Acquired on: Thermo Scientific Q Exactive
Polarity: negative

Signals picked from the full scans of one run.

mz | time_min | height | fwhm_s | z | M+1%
299.992 | 9.39 | 3.2e4 | 2 | - | -
224.803 | 9.39 | 3.1e4 | 20 | - | -
285.973 | 9.40 | 1.9e5 | 10 | - | -
282.962 | 9.40 | 9.2e4 | 9 | - | -
191.105 | 9.40 | 7.9e4 | 14 | - | -
383.949 | 9.40 | 4.4e4 | 9 | - | -
293.958 | 9.40 | 3.7e4 | 9 | - | -
163.025 | 9.40 | 3.6e4 | 9 | - | -
432.856 | 9.40 | 3.5e4 | 2 | - | -
296.982 | 9.41 | 3.5e5 | 16 | - | -
219.012 | 9.41 | 8.5e4 | 8 | - | -
210.992 | 9.41 | 6.4e4 | 7 | - | -
139.980 | 9.41 | 5.0e4 | 18 | - | -
215.988 | 9.41 | 3.5e4 | 5 | - | -
225.004 | 9.41 | 3.4e4 | 31 | - | -
267.962 | 9.41 | 3.4e4 | 10 | - | -
118.999 | 9.41 | 3.2e4 | 11 | - | -
194.859 | 9.42 | 1.4e5 | 4 | - | -
265.042 | 9.42 | 8.9e4 | 11 | - | -
186.965 | 9.42 | 7.2e4 | 12 | - | -
114.020 | 9.42 | 5.2e4 | 29 | - | -
97.959 | 9.42 | 4.1e4 | 21 | - | -
305.069 | 9.42 | 3.9e4 | 9 | - | -
220.943 | 9.42 | 3.9e4 | 21 | - | -
288.997 | 9.42 | 3.5e4 | 8 | - | -
397.889 | 9.42 | 3.2e4 | 11 | - | -
292.763 | 9.42 | 3.2e4 | 15 | - | -
140.977 | 9.43 | 1.9e5 | 18 | - | -
190.936 | 9.43 | 8.5e4 | 11 | - | -
202.932 | 9.43 | 8.0e4 | 15 | - | -
644.907 | 9.43 | 5.5e4 | 13 | - | -
116.983 | 9.43 | 4.8e4 | 14 | - | -
89.991 | 9.43 | 3.2e4 | 9 | - | -
175.946 | 9.44 | 6.5e4 | 32 | - | -
180.977 | 9.44 | 3.1e4 | 13 | - | -
198.918 | 9.45 | 3.3e5 | 8 | - | -
488.877 | 9.45 | 2.5e5 | 12 | - | -
610.799 | 9.45 | 8.3e4 | 9 | - | -
232.902 | 9.45 | 5.6e4 | 13 | - | -
179.884 | 9.45 | 5.5e4 | 24 | - | -
138.980 | 9.45 | 4.6e4 | 15 | - | -
500.971 | 9.45 | 4.4e4 | 6 | - | -
586.854 | 9.46 | 8.3e4 | 8 | - | -
294.927 | 9.46 | 8.3e4 | 14 | - | -
414.846 | 9.46 | 7.8e4 | 12 | - | -
608.836 | 9.46 | 6.8e4 | 18 | - | -
87.009 | 9.47 | 2.3e5 | 4 | - | -
398.886 | 9.47 | 1.1e5 | 12 | - | -
156.998 | 9.48 | 8.2e4 | 10 | - | -
546.930 | 9.48 | 3.4e4 | 8 | - | -
412.882 | 9.49 | 3.6e5 | 19 | - | -
198.918 | 9.49 | 3.2e5 | 14 | - | -
510.859 | 9.49 | 1.3e5 | 18 | - | -
512.822 | 9.49 | 1.3e5 | 13 | - | -
425.081 | 9.49 | 9.6e4 | 11 | - | -
295.986 | 9.49 | 8.8e4 | 14 | - | -
312.172 | 9.49 | 3.8e4 | 34 | - | -
706.812 | 9.49 | 3.7e4 | 6 | - | -
236.948 | 9.49 | 3.6e4 | 6 | - | -
140.963 | 9.50 | 1.5e5 | 11 | - | -
496.863 | 9.50 | 8.3e4 | 11 | - | -
292.020 | 9.50 | 5.4e4 | 6 | - | -
132.946 | 9.50 | 4.9e4 | 6 | - | -
409.145 | 9.50 | 4.7e4 | 18 | - | -
418.325 | 9.50 | 3.3e4 | 26 | - | -
297.986 | 9.50 | 3.3e4 | 12 | - | -
684.830 | 9.50 | 3.2e4 | 8 | - | -
334.880 | 9.51 | 1.6e5 | 28 | - | -
115.004 | 9.51 | 7.6e4 | 8 | - | -
300.909 | 9.51 | 5.0e4 | 10 | - | -
179.976 | 9.51 | 4.4e4 | 12 | - | -
180.033 | 9.51 | 4.1e4 | 18 | - | -
278.949 | 9.51 | 3.7e4 | 9 | - | -
250.145 | 9.51 | 3.1e4 | 6 | - | -
79.957 | 9.52 | 5.7e4 | 27 | - | -
458.853 | 9.52 | 4.8e4 | 33 | - | -
423.161 | 9.52 | 4.0e4 | 19 | - | -
97.976 | 9.52 | 3.7e4 | 13 | - | -
141.070 | 9.53 | 1.2e5 | 5 | - | -
177.010 | 9.53 | 5.5e4 | 5 | - | -
80.917 | 9.53 | 3.5e4 | 36 | - | -
78.981 | 9.55 | 3.6e5 | 4 | - | -
195.033 | 9.55 | 1.3e5 | 5 | - | -
198.983 | 9.55 | 5.4e4 | 34 | - | -
176.861 | 9.56 | 4.7e4 | 4 | - | -
196.984 | 9.56 | 3.7e4 | 17 | - | -
78.936 | 9.57 | 3.0e5 | 3 | - | -
98.956 | 9.57 | 2.2e5 | 19 | - | -
289.115 | 9.57 | 6.4e4 | 8 | - | -
532.841 | 9.58 | 4.7e4 | 39 | - | -
98.964 | 9.58 | 3.7e4 | 22 | - | -
196.933 | 9.58 | 3.6e4 | 12 | - | -
87.009 | 9.59 | 2.4e5 | 6 | - | -
96.999 | 9.60 | 1.8e5 | 2 | - | -
156.998 | 9.61 | 8.9e4 | 13 | - | -
194.928 | 9.62 | 8.4e4 | 13 | - | -
134.865 | 9.62 | 4.9e4 | 34 | - | -
387.551 | 9.62 | 3.6e4 | 9 | - | -
744.084 | 9.63 | 1.0e5 | 6 | - | -
610.090 | 9.63 | 3.4e4 | 5 | - | -
372.040 | 9.64 | 1.4e5 | 7 | 2 | 25
352.890 | 9.64 | 3.7e4 | 21 | - | -
113.025 | 9.65 | 1.3e5 | 21 | - | -
198.893 | 9.65 | 1.1e5 | 25 | - | -
292.020 | 9.65 | 9.8e4 | 6 | - | -
403.998 | 9.65 | 5.0e4 | 7 | - | -
140.964 | 9.66 | 1.6e5 | 5 | - | -
175.025 | 9.66 | 7.2e4 | 8 | - | -
78.981 | 9.67 | 3.0e5 | 5 | - | -
194.900 | 9.67 | 1.9e5 | 25 | - | -
289.512 | 9.67 | 7.8e4 | 6 | - | -
115.004 | 9.67 | 6.3e4 | 43 | - | -
296.820 | 9.67 | 5.5e4 | 9 | 1 | 32
323.028 | 9.67 | 5.0e4 | 7 | - | -
136.892 | 9.67 | 4.5e4 | 17 | - | -
584.043 | 9.67 | 4.5e4 | 7 | - | -
582.037 | 9.68 | 1.3e5 | 7 | 1 | 32
194.860 | 9.68 | 4.9e4 | 7 | - | -
300.001 | 9.68 | 3.5e4 | 5 | - | -
601.008 | 9.68 | 3.4e4 | 6 | - | -
196.807 | 9.68 | 3.4e4 | 10 | - | -
134.895 | 9.69 | 1.5e5 | 16 | - | -
99.926 | 9.69 | 1.3e5 | 20 | - | -
196.983 | 9.69 | 3.5e4 | 11 | - | -
265.042 | 9.70 | 2.1e5 | 8 | - | -
259.022 | 9.70 | 7.9e4 | 6 | - | -
115.921 | 9.70 | 5.6e4 | 10 | - | -
83.001 | 9.70 | 3.4e4 | 5 | - | -
117.929 | 9.71 | 1.1e5 | 19 | - | -
227.202 | 9.71 | 5.3e4 | 386 | - | -
363.020 | 9.71 | 3.6e4 | 6 | - | -
78.936 | 9.72 | 2.8e5 | 10 | - | -
160.935 | 9.72 | 1.6e5 | 14 | - | -
114.934 | 9.72 | 5.4e4 | 20 | - | -
158.939 | 9.73 | 3.4e5 | 14 | - | -
159.939 | 9.73 | 7.8e4 | 13 | - | -
141.070 | 9.74 | 1.6e5 | 4 | - | -
236.903 | 9.74 | 1.0e5 | 43 | - | -
506.351 | 9.74 | 4.4e4 | 4 | - | -
254.959 | 9.75 | 1.1e5 | 32 | - | -
293.486 | 9.75 | 8.1e4 | 10 | 2 | 22
603.965 | 9.76 | 3.2e5 | 8 | 1 | 12
252.491 | 9.76 | 3.0e5 | 9 | - | -
527.970 | 9.76 | 2.3e5 | 9 | - | -
625.947 | 9.76 | 1.0e5 | 11 | - | -
587.979 | 9.76 | 6.1e4 | 10 | - | -
140.963 | 9.77 | 1.7e5 | 7 | - | -
263.475 | 9.77 | 1.6e5 | 8 | 2 | 22
312.464 | 9.77 | 7.4e4 | 9 | - | -
505.624 | 9.77 | 4.9e4 | 7 | - | -
83.001 | 9.77 | 4.3e4 | 29 | - | -
701.942 | 9.78 | 4.7e4 | 9 | - | -
506.357 | 9.78 | 3.6e4 | 4 | - | -
252.992 | 9.78 | 3.4e4 | 7 | - | -
264.474 | 9.78 | 3.3e4 | 9 | - | -
190.936 | 9.79 | 5.3e4 | 7 | - | -
274.872 | 9.80 | 7.2e4 | 17 | - | -
723.924 | 9.80 | 4.3e4 | 11 | - | -
135.051 | 9.80 | 3.9e4 | 23 | - | -
301.475 | 9.80 | 3.8e4 | 8 | - | -
156.998 | 9.81 | 8.1e4 | 4 | - | -
97.001 | 9.81 | 6.7e4 | 4 | - | -
97.000 | 9.82 | 9.5e4 | 2 | - | -
370.979 | 9.82 | 5.2e4 | 5 | - | -
138.971 | 9.82 | 4.9e4 | 73 | - | -
279.022 | 9.82 | 4.2e4 | 5 | - | -
273.002 | 9.83 | 2.4e5 | 6 | 1 | 7
378.887 | 9.83 | 3.2e4 | 26 | - | -
156.998 | 9.84 | 9.0e4 | 3 | - | -
314.880 | 9.84 | 3.8e4 | 25 | - | -
402.011 | 9.85 | 8.7e4 | 8 | - | -
254.913 | 9.86 | 3.3e5 | 41 | - | -
78.981 | 9.86 | 1.9e5 | 5 | - | -
141.071 | 9.86 | 1.8e5 | 5 | - | -
336.887 | 9.94 | 7.9e4 | 40 | - | -
164.021 | 9.96 | 6.9e4 | 23 | - | -
114.020 | 9.96 | 4.7e4 | 49 | - | -
95.976 | 9.96 | 3.8e4 | 46 | - | -
179.038 | 9.98 | 2.0e5 | 28 | - | -
337.040 | 9.99 | 4.2e4 | 30 | - | -
294.993 | 10.01 | 2.4e5 | 27 | 1 | 8
252.924 | 10.01 | 4.9e4 | 30 | - | -
156.999 | 10.02 | 8.0e4 | 11 | - | -
293.997 | 10.02 | 6.1e4 | 23 | - | -
105.955 | 10.02 | 3.7e4 | 6 | - | -
96.939 | 10.08 | 2.7e5 | 8 | - | -
475.989 | 10.08 | 5.4e4 | 18 | - | -
156.999 | 10.09 | 9.0e4 | 7 | - | -
159.965 | 10.10 | 3.3e5 | 38 | - | -
122.985 | 10.10 | 1.7e5 | 24 | - | -
378.013 | 10.10 | 9.2e4 | 22 | - | -
362.039 | 10.10 | 4.9e4 | 31 | - | -
497.971 | 10.10 | 3.3e4 | 26 | - | -
442.017 | 10.11 | 7.5e4 | 12 | - | -
399.994 | 10.11 | 5.5e4 | 22 | - | -
234.914 | 10.11 | 3.6e4 | 33 | - | -
205.035 | 10.12 | 3.5e4 | 34 | - | -
324.083 | 10.14 | 5.5e4 | 25 | - | -
243.083 | 10.15 | 3.5e5 | 27 | 1 | 15
97.000 | 10.15 | 2.9e5 | 7 | - | -
